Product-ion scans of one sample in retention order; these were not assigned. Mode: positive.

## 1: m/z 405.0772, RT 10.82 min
strong (>30%): 268.031 205.045
medium (5-30%): 270.025 269.031 253.008 234.043 219.019
weak (<5%): 220.026

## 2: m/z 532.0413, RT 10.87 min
strong (>30%): 484.040
medium (5-30%): 486.038 485.041 455.043 440.021 424.995 422.021 408.046 393.022
weak (<5%): 452.017

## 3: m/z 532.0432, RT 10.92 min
strong (>30%): 484.039
medium (5-30%): 486.035 485.041 455.041 440.017 424.994 422.022 408.045 393.023
weak (<5%): 423.029

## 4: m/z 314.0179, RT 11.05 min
strong (>30%): 237.017
medium (5-30%): 266.016 221.995 208.018 206.970 189.013 175.038
weak (<5%): 160.015

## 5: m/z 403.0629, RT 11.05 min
strong (>30%): 237.017
medium (5-30%): 266.015 250.990 239.013 238.018 221.993 208.018 206.969 160.015
weak (<5%): 175.040

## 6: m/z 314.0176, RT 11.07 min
strong (>30%): 237.017 208.019
medium (5-30%): 266.016 250.992 239.014 221.993 206.970 189.014 175.038 160.014

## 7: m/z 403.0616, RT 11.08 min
strong (>30%): 237.016
medium (5-30%): 266.015 250.992 239.013 238.019 221.994 208.019 206.970 175.038 160.015

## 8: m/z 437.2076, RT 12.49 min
strong (>30%): 437.208 307.137 297.065
medium (5-30%): 298.133 279.106 279.054 261.044 222.991 204.981 195.013

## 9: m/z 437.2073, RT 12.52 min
strong (>30%): 437.208 307.138 297.065 279.054 261.043 195.012
medium (5-30%): 279.108 222.991 204.981 204.018

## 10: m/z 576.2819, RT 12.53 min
strong (>30%): 301.141
medium (5-30%): 437.710 437.208 302.144 279.159 205.086 149.023
weak (<5%): 251.075

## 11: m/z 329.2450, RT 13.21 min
strong (>30%): 91.054
medium (5-30%): 329.244 240.268

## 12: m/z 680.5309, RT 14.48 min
strong (>30%): 353.266 350.257 231.143
medium (5-30%): 515.897 515.394 354.269 350.759 112.027
weak (<5%): 516.397 115.087

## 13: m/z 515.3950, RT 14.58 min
strong (>30%): 515.395 350.759 350.258 231.143 112.027
medium (5-30%): 387.242 331.216 295.195 223.049 131.001

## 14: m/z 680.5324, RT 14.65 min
strong (>30%): 353.266 350.258
medium (5-30%): 515.897 515.396 354.270 351.261 350.760 231.143
weak (<5%): 516.400

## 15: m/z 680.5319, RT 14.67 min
strong (>30%): 353.266 350.258
medium (5-30%): 516.399 515.898 515.396 354.270 350.760 231.143
weak (<5%): 351.262

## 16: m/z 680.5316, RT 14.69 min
strong (>30%): 353.266 350.258
medium (5-30%): 516.399 515.898 515.396 354.270 350.760 231.143
weak (<5%): 351.262

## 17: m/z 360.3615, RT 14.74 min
strong (>30%): 360.363 91.054
medium (5-30%): 268.300 92.057

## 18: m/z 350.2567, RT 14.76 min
strong (>30%): 350.257 313.275 131.001
medium (5-30%): 331.215 313.205 295.194 239.237 149.012 112.027 95.085

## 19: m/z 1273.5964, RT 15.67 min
strong (>30%): 1273.602 638.309 637.305
medium (5-30%): 639.311 581.243

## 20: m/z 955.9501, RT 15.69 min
strong (>30%): 638.308 637.305
medium (5-30%): 639.311 582.247 581.243

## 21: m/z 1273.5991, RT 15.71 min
strong (>30%): 1273.602 638.309 637.305
medium (5-30%): 639.312 581.243

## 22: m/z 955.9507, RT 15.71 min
strong (>30%): 638.307 637.305
medium (5-30%): 639.311 582.245 581.242

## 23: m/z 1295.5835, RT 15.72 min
strong (>30%): 1295.585 660.291 659.287
medium (5-30%): 1293.596 1293.086 978.440 977.937 977.437 638.310 637.306

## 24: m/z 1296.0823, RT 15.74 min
strong (>30%): 1296.086 660.290 659.287
medium (5-30%): 1293.605 978.439 977.937 977.435 974.953 661.291 637.305

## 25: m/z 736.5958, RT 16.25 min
strong (>30%): 381.297
medium (5-30%): 557.944 557.443 382.301 378.791 378.289
weak (<5%): 558.447

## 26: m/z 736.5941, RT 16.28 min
strong (>30%): 381.298
medium (5-30%): 557.946 557.443 382.301 378.792 378.290

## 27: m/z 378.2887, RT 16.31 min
strong (>30%): 378.289 341.305
medium (5-30%): 359.247 342.310 341.237 267.269 149.013 131.002 112.028 95.085

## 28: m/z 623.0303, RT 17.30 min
strong (>30%): 623.032 540.007 477.990 393.971
medium (5-30%): 558.018 475.997 455.988 415.973 413.978 331.955

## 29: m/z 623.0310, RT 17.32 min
strong (>30%): 623.034 540.006 477.988 455.989 393.971
medium (5-30%): 558.017 475.995 413.978 351.960 331.954

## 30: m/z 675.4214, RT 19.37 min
strong (>30%): 675.422
weak (<5%): 119.085

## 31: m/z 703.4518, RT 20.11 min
strong (>30%): 703.454
weak (<5%): 119.086

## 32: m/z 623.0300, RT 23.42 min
strong (>30%): 623.032 558.017 540.007 477.989 455.987 393.971 331.953
medium (5-30%): 475.995 415.972 413.976

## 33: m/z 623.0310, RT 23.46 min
strong (>30%): 623.031 540.006 477.990 475.996 393.972
medium (5-30%): 558.018 455.987 413.977 351.960 331.954

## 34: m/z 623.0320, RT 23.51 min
strong (>30%): 623.032 558.020 540.007 477.991 475.994 455.987 393.971 331.955
medium (5-30%): 415.971 351.962

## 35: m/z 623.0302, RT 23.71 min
strong (>30%): 623.030 540.006 477.989 393.970
medium (5-30%): 558.017 475.993 455.987 413.979 351.959 331.953

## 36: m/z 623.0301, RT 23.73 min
strong (>30%): 623.032 540.006 477.989 393.971
medium (5-30%): 558.017 475.994 455.988 415.973 413.979 331.957

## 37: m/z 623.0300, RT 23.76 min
strong (>30%): 623.032 558.018 540.006 477.990 475.995 455.987 393.972
medium (5-30%): 413.976 331.954 289.943

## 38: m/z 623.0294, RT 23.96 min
strong (>30%): 623.031 540.008 477.990 393.972
medium (5-30%): 558.017 475.992 455.987 415.972 413.978 331.954

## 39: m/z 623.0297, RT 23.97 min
strong (>30%): 623.031 558.016 540.006 477.991 393.969
medium (5-30%): 475.993 455.988 415.973 413.977 331.954

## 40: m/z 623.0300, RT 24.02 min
strong (>30%): 623.032 540.008 477.991 393.971 331.954
medium (5-30%): 558.016 475.993 455.989 415.974 413.974

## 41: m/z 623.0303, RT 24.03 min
strong (>30%): 623.030 558.017 540.005 477.992 475.994
medium (5-30%): 455.988 413.976 393.971 331.955

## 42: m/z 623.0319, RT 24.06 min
strong (>30%): 623.033 540.008 477.987 475.993 393.970
medium (5-30%): 558.017 455.987 415.974 331.955 289.944

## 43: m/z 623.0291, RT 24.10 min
strong (>30%): 623.032 540.005 477.987 475.994 413.976 393.971
medium (5-30%): 558.019 455.986 331.952

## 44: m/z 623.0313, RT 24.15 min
strong (>30%): 623.031 540.006
medium (5-30%): 477.988 455.990

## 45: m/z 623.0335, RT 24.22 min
strong (>30%): 623.034 540.006 477.990 475.991 393.971 331.952

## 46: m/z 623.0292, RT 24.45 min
strong (>30%): 623.032 540.006 475.994 331.952

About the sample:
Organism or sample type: Burkholderia cenocepacia
MS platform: impact II
Sample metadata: strain: J2315; genotype: wild type; method: positive mode, impact II; extract: C18 SPE; medium: M9 minimal medium
Dataset: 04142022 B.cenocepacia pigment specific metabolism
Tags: Burkholderia cenocepacia, pyomelanin, biotransformation, methylthiolation, SCFM2
Accession: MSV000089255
